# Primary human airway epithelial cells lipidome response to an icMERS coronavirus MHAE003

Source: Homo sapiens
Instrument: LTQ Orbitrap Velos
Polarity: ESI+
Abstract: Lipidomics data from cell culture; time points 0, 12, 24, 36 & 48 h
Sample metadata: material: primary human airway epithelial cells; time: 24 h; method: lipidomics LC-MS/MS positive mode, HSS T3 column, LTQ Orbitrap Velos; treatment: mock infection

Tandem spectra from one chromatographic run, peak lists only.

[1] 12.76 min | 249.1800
Mz = [109.1380,118.1211,123.0943,132.1284,133.1573,135.0987,137.1668,149.0660,151.1827,161.1375,163.2128,175.2176,176.1261,177.1734,179.1056,189.2011,193.1945,205.2055,207.2330,221.2722,230.2828,231.2521,232.1158]
i = [62,35,28,89,24,128,24,90,63,56,59,218,54,54,236,70,188,46,37,63,63,1000,47]

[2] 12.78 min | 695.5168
Mz = [98.0965,124.1122,140.1434,141.1512,458.3976,474.3899,476.4076,508.3593,522.3757,540.3866,556.4700,566.3674,582.3848,583.3896,586.4667,603.4744,629.4862,661.5119]
i = [26,45,442,23,38,37,31,30,34,45,48,51,29,21,42,23,147,1000]

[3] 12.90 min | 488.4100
Mz = [140.1433,141.1467,222.1456,300.2776,300.7796,334.2705,348.2891,349.2691,374.3040,375.2810,376.2719,460.4117,488.4049]
i = [207,13,20,37,13,32,12,8,10,14,98,22,1000]

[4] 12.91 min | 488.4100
Mz = [140.1637,347.3857,349.3982,376.4653,377.3178,425.4841,443.4933,470.5193,471.5103]
i = [111,24,52,1000,69,26,44,56,33]

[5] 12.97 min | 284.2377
Mz = [129.9309,153.1083,157.1761,178.2208,182.2195,208.9008,214.2512,223.2031,234.8773,238.3016,239.2886,241.2979,242.2795,257.2522,260.8365,266.3063,267.3353]
i = [22,28,51,29,34,28,30,28,33,170,107,24,118,54,22,1000,772]

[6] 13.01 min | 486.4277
Mz = [140.1592,261.2977,300.7230,302.2996,347.3852,348.3908,365.3573,375.4290,383.6553,386.4154,387.4654,401.2805,413.5075,422.7196,423.5172,426.4615,427.4011,428.4130,429.6948,430.8818,431.5132,439.9331,441.4214,442.4361,454.4710,468.4826,469.4690,477.9049]
i = [387,51,228,43,1000,226,58,351,39,51,66,45,49,48,267,179,81,40,46,304,57,47,346,45,65,402,435,36]

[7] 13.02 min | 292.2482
Mz = [110.1134,113.0975,123.1652,131.1489,145.1760,191.1802,219.2600,220.1801,233.2705,234.2297,235.2065,236.2724,264.1288,275.2098]
i = [24,293,33,1000,41,45,34,34,91,21,44,56,227,29]

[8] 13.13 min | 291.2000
Mz = [109.1399,135.1585,149.1566,151.0941,165.1703,169.1683,170.0212,177.2149,189.1915,191.2222,193.2315,221.2302,231.1802,233.2700,235.2440,245.2879,249.2861,274.2907]
i = [117,22,62,91,52,1000,45,57,31,27,35,32,30,70,104,55,56,25]

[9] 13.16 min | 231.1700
Mz = [107.0492,109.1013,121.0648,121.1013,123.1168,133.0648,135.0804,147.0804,147.1170,149.0598,149.0961,161.0961,161.1325,173.0962,175.0780,175.1117,175.1474,187.1113,188.1192,189.1273,202.1310,203.1065,203.1432]
i = [59,182,29,23,27,159,376,352,25,25,156,417,35,59,23,1000,65,21,24,635,76,48,161]

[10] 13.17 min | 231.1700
Mz = [133.1354,135.1041,147.1589,175.0590,189.1770,213.0689]
i = [35,338,85,1000,259,74]

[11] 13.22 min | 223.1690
Mz = [111.0987,113.1173,127.1527,139.1148,140.1770,149.1488,151.1465,152.2011,153.1283,161.1329,163.1774,165.1753,167.1651,177.1887,187.2219,195.1452,205.1722,205.9970,207.1687]
i = [43,50,39,100,24,87,71,31,146,20,85,158,85,111,65,44,1000,109,38]

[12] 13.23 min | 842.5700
Mz = [90.0631,117.0910,119.0492,121.0648,122.0683,131.0702,133.0859,134.0892,135.0805,135.0901,147.0803,148.0836,149.0958,150.0996,163.1108,165.0909,166.0938,177.1120,177.1272,178.1153,191.1061,227.2000,233.1897,234.1931,235.1963,277.2162,278.2192,279.2227]
i = [253,66,56,491,153,100,1000,255,71,62,401,145,134,56,54,241,91,114,60,46,50,160,854,629,202,494,387,168]

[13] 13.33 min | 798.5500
Mz = [90.0631,117.0909,121.0648,122.0683,131.0702,132.0736,133.0859,134.0892,135.0898,147.0804,148.0838,149.0960,165.0908,166.0941,167.1068,175.0965,177.1118,178.1153,191.1065,209.1169,227.2007,233.1898,234.1933,235.1964,259.2054,277.2163,278.2194,279.2224]
i = [161,38,194,61,119,37,1000,243,54,171,70,63,158,67,41,56,190,90,41,45,59,366,279,82,45,467,383,169]

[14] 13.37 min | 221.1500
Mz = [135.0856,137.1561,149.1139,161.1325,163.1807,165.1953,178.1421,179.1775,203.2284,203.9167]
i = [37,75,1000,56,123,345,26,91,354,43]

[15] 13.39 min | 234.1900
Mz = [123.1185,135.1576,136.0238,149.1977,151.1604,178.1739,179.0873,216.2584,217.1952]
i = [24,89,50,123,23,1000,36,152,22]

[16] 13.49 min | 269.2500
Mz = [111.1216,123.1220,125.1623,127.1651,137.1584,141.1165,149.1360,151.1755,155.1911,165.2124,167.1925,191.2148,191.9203,195.2501,205.2637,215.2754,227.2648,234.0801,251.2718]
i = [28,319,30,358,211,33,67,45,79,76,36,178,20,25,89,20,29,39,1000]

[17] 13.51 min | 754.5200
Mz = [90.0630,91.0639,121.0647,122.0685,131.0700,133.0859,134.0893,135.0896,147.0804,148.0838,149.0950,165.0907,166.0941,167.1052,175.0959,177.1117,178.1145,184.9953,210.1224,233.1894,234.1931,235.1968,259.2060,260.2094,276.2416,277.2161,278.2194,279.2224]
i = [122,38,161,56,95,1000,302,70,141,70,52,138,82,35,51,192,49,38,33,369,302,69,50,59,33,418,453,184]

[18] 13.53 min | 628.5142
Mz = [377.3618,378.4085,474.5556,475.5829,489.5327,490.5504,515.5927,516.5845,517.5395,518.1462,569.4664,611.6321]
i = [29,28,64,25,143,386,56,647,1000,35,88,22]

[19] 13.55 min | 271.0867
Mz = [110.1517,124.1433,137.1787,147.1549,148.1349,149.1651,163.2125,170.2072,183.1657,187.2279,191.2435,213.2221,225.2768,227.2815,235.2567,239.2320,253.2911,254.1961]
i = [66,68,43,26,22,89,34,30,50,69,21,72,423,44,321,25,1000,244]

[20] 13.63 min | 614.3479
Mz = [95.0843,97.0653,124.1194,133.0857,140.1432,141.1463,149.0448,273.0862,329.1120,348.2861,357.0688,358.0674,359.0661,362.2297,388.2438,458.3965,459.3952,460.4120,474.3518,475.3523,483.3545,484.3613,500.3670,501.3648,502.3681,595.4772,596.4803,599.4766]
i = [22,22,23,21,1000,80,22,133,153,24,48,31,36,53,48,67,38,43,122,42,120,47,32,953,356,174,80,62]

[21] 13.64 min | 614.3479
Mz = [357.2570,474.5131,483.5886,501.5450,502.5194,556.6395,595.7043,596.6683,597.6300,599.6791,605.0876,605.7634]
i = [39,87,33,1000,385,21,199,115,37,65,25,27]

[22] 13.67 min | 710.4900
Mz = [90.0631,100.8934,106.9112,121.0645,131.0706,131.8549,133.0858,134.0889,142.0018,145.1414,147.0805,148.0830,165.0904,177.1117,178.1113,233.1893,234.1922,277.2155,278.2198,279.2230,319.0835,440.3126,552.1451,595.7757,605.4972,638.9520,654.2341,661.1417]
i = [151,44,63,156,72,56,1000,238,53,56,182,60,173,140,80,310,163,481,424,214,57,69,62,54,58,61,86,56]

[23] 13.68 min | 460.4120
Mz = [141.0820,225.1104,301.2974,307.3621,321.3986,322.2740,339.2643,341.3616,349.4328,350.1058,358.4397,361.3694,379.3214,380.7089,387.4240,388.3929,400.4056,403.3636,404.3798,405.4672,411.3980,415.3338,424.4521,428.5119,429.5189,442.5042,443.4665,452.0630]
i = [29,31,37,30,1000,80,24,29,64,29,29,36,80,24,39,42,42,173,928,57,27,177,32,27,23,222,113,22]

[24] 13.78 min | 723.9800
Mz = [90.0632,102.0675,117.0912,121.0647,124.0806,131.0703,132.0739,133.0858,134.0891,147.0801,149.0955,155.0987,163.1118,165.0910,166.0952,175.0960,177.1118,178.1147,191.1068,209.1163,221.1388,247.2054,248.2083,273.2191,291.2314,292.2354,563.3648,665.4343]
i = [70,76,99,152,85,170,27,1000,140,111,52,31,31,112,32,124,311,61,40,37,55,281,96,39,276,140,27,88]

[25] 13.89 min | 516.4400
Mz = [139.1447,219.2436,265.2440,300.6889,371.3536,395.2949,405.4858,413.6698,425.4318,431.5105,432.4943,435.5033,437.6770,453.4821,456.5003,457.4968,458.4883,459.4388,469.2301,471.5050,480.6599,481.6843,484.7127,498.4727,499.5792,500.3145,508.0430,509.0138]
i = [77,67,102,70,53,73,355,52,71,67,69,166,67,584,107,108,248,67,79,342,99,146,76,689,517,63,1000,59]

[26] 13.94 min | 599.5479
Mz = [140.1768,140.9540,348.4311,461.8638,488.5641,489.3158,541.5915,543.4749,581.5887]
i = [546,73,1000,199,581,179,96,98,144]

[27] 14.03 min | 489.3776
Mz = [223.2480,377.4228,378.3511,415.3488,433.2988,444.4419,471.4795,472.4855]
i = [33,1000,44,28,99,21,247,33]

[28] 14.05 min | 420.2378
Mz = [264.3301,357.3232,375.4474,403.3608]
i = [31,34,22,1000]

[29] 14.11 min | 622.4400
Mz = [90.0631,91.0636,121.0646,122.0684,131.0701,133.0858,134.0891,135.0900,147.0803,148.0834,165.0907,166.0941,167.0975,175.0965,177.1118,178.1159,179.1169,209.1162,210.1205,233.1895,234.1926,235.1966,260.2092,277.2162,278.2191,279.2227,493.2942,605.4187]
i = [155,46,172,96,62,1000,299,83,109,75,241,115,40,42,264,94,41,74,60,265,213,108,45,358,448,308,43,66]

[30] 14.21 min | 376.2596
Mz = [237.2773,264.2547,292.2950,293.2971,313.2494,318.3570,320.2959,331.3158,357.4204,358.3956,359.3772]
i = [71,175,83,455,146,50,63,183,132,1000,163]

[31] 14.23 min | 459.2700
Mz = [347.1405,403.2031,459.2651]
i = [113,1000,191]

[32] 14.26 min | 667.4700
Mz = [90.0630,91.0639,121.0649,122.0675,131.0703,133.0859,134.0891,135.0899,147.0801,165.0907,166.0938,175.0972,177.1117,178.1155,209.1170,227.2001,228.2034,233.1890,234.1930,235.1958,277.2163,278.2193,279.2220,280.2249,286.9894,292.2016,520.3528,667.4726]
i = [195,55,99,69,106,1000,397,96,109,132,95,60,177,122,52,875,315,198,232,116,259,380,234,128,157,83,165,55]

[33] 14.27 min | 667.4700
Mz = [227.2695,538.5667,604.5491,607.5427,649.6544,650.6476,658.7123]
i = [95,22,39,20,216,1000,264]

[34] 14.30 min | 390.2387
Mz = [223.2398,306.3612,307.3144,362.4294,372.4103]
i = [27,1000,238,57,25]

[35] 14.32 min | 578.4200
Mz = [90.0629,91.0634,102.0918,109.1027,121.0647,122.0684,133.0859,134.0892,135.0900,147.0813,148.0845,165.0908,166.0942,177.1124,178.1156,192.1116,202.1055,209.1169,233.1895,234.1934,235.1957,277.2157,278.2193,279.2224,322.2505,448.2612,449.2619,561.3909]
i = [125,54,59,60,271,81,1000,332,79,101,72,233,138,293,136,56,61,106,240,235,117,399,502,334,63,82,64,100]

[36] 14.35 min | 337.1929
Mz = [123.1505,137.0775,151.0828,165.1277,179.1100,195.2062,209.1741,215.1346,221.2698,225.1872,249.3045,263.3251,277.3233,279.2961,281.2271,291.3008,292.3405,295.3099,305.3481,309.3078,310.1086,319.3754]
i = [43,24,31,31,29,45,43,39,21,64,22,47,38,87,732,64,55,33,38,460,21,1000]

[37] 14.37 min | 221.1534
Mz = [107.1033,111.1441,134.8819,144.1811,147.1559,149.1811,151.1355,177.1659,191.2365,193.2184,203.2253]
i = [22,37,31,32,67,35,72,25,53,55,1000]

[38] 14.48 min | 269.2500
Mz = [123.1324,125.1266,127.1277,137.1562,139.1332,147.1450,149.1294,163.1511,165.1825,177.2172,211.2535,212.1704,213.2393,233.2826,234.1092,251.2742]
i = [268,25,298,199,31,28,82,98,39,94,28,46,136,1000,28,796]

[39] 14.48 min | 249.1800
Mz = [95.0491,107.0491,109.1012,121.0647,121.1010,123.0441,123.0803,123.1168,133.0647,135.0803,137.0963,147.0803,149.0595,149.0959,151.0751,161.0959,163.1114,165.0908,175.1115,177.1271,179.1064,189.1270,191.1428,192.1378,193.1219,203.1428,231.1739,231.2102]
i = [53,220,348,71,45,75,91,44,154,1000,44,297,73,432,883,293,225,227,547,164,663,188,65,56,556,59,366,58]

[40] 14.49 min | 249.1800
Mz = [118.1395,132.1665,132.8831,135.1105,149.1552,151.1898,179.1586,189.1650,221.2691,231.2859,232.2820]
i = [48,173,21,123,97,118,316,73,31,1000,24]

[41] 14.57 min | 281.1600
Mz = [123.1449,149.1489,150.0947,151.1391,163.1918,197.2545,205.2295,206.2307,207.1960,208.0607,221.2672,225.2108]
i = [45,89,91,143,24,30,368,520,1000,75,39,58]

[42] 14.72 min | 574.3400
Mz = [419.4533,462.4526,468.5009,476.5506,486.5536,489.5018,490.5482,498.5192,500.5375,510.5839,511.5727,513.6836,514.5466,515.5168,516.5842,518.5786,528.4918,529.6104,530.6107,539.6433,541.0172,542.4025,550.0759,555.6431,556.5613,557.5155,565.4880,566.2097]
i = [127,752,99,89,88,115,170,123,85,89,426,306,194,291,347,101,127,335,93,195,126,233,82,347,1000,347,93,121]

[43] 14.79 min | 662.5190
Mz = [395.2632,396.2704,463.3257,464.3287,507.3882,508.3947,549.3850,550.3937,575.4512,576.4539,662.5185]
i = [72,25,58,37,63,54,63,530,38,58,1000]

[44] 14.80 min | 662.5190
Mz = [395.4302,396.4212,463.4913,464.5153,507.5738,508.5744,549.6190,550.5793,551.2038,575.6742,576.6419]
i = [31,21,56,33,35,32,282,1000,60,109,78]

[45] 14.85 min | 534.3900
Mz = [90.0629,91.0635,91.0727,121.0646,133.0858,134.0892,135.0902,165.0907,166.0938,177.1112,178.1157,179.1169,205.0786,209.1161,210.1202,233.1890,234.1931,235.1974,277.2166,278.2188,279.2216,323.2480,361.2137,403.2414,404.2354,405.2375,477.3748,517.3640]
i = [150,65,56,188,1000,362,136,272,175,183,149,76,81,111,149,127,168,90,328,405,359,154,63,58,275,592,70,696]

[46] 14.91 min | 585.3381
Mz = [103.0390,115.0390,123.1169,159.0652,176.0916,202.1071,216.1228,227.2003,242.1384,298.2012,324.2169,331.1861,371.2176,397.2328,416.2269,538.3373,585.3380]
i = [34,31,338,43,51,107,1000,70,47,35,113,52,717,39,22,31,367]

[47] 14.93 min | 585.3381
Mz = [159.1099,216.2415,227.2678,298.3067,331.2577,371.3596,397.3980,402.4157,416.3472,453.3922,538.4841,567.5832]
i = [21,494,51,76,36,1000,36,37,29,63,119,39]

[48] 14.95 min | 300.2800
Mz = [123.1168,140.1432,141.1469,263.7327,264.2336,300.2769]
i = [13,477,16,143,24,1000]

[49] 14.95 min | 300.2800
Mz = [168.0321,216.1155,244.2746,263.9635,265.0045,275.9835,291.9245,292.7353]
i = [23,75,140,1000,60,29,228,23]

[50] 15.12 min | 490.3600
Mz = [104.1069,121.0644,133.0857,134.0886,135.0909,165.0903,166.0940,233.1976,234.1939,277.2145,279.2231,285.2428,335.2499,336.2610,360.2082,361.2121,377.2523,378.2561,431.2160,473.3366]
i = [639,25,99,54,27,50,38,22,31,38,65,22,32,25,114,179,66,117,1000,97]

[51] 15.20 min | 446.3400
Mz = [98.8532,104.0966,113.1089,121.0647,122.0677,133.0858,134.0893,135.0898,165.0910,166.0934,167.0960,210.1191,234.1949,235.1900,260.8431,277.2173,278.2192,279.2234,315.1801,316.1835,317.1856,332.1673,380.4122,428.3262,429.3119]
i = [52,44,44,152,101,352,91,77,252,152,109,72,57,54,41,79,89,100,100,739,1000,56,47,62,312]
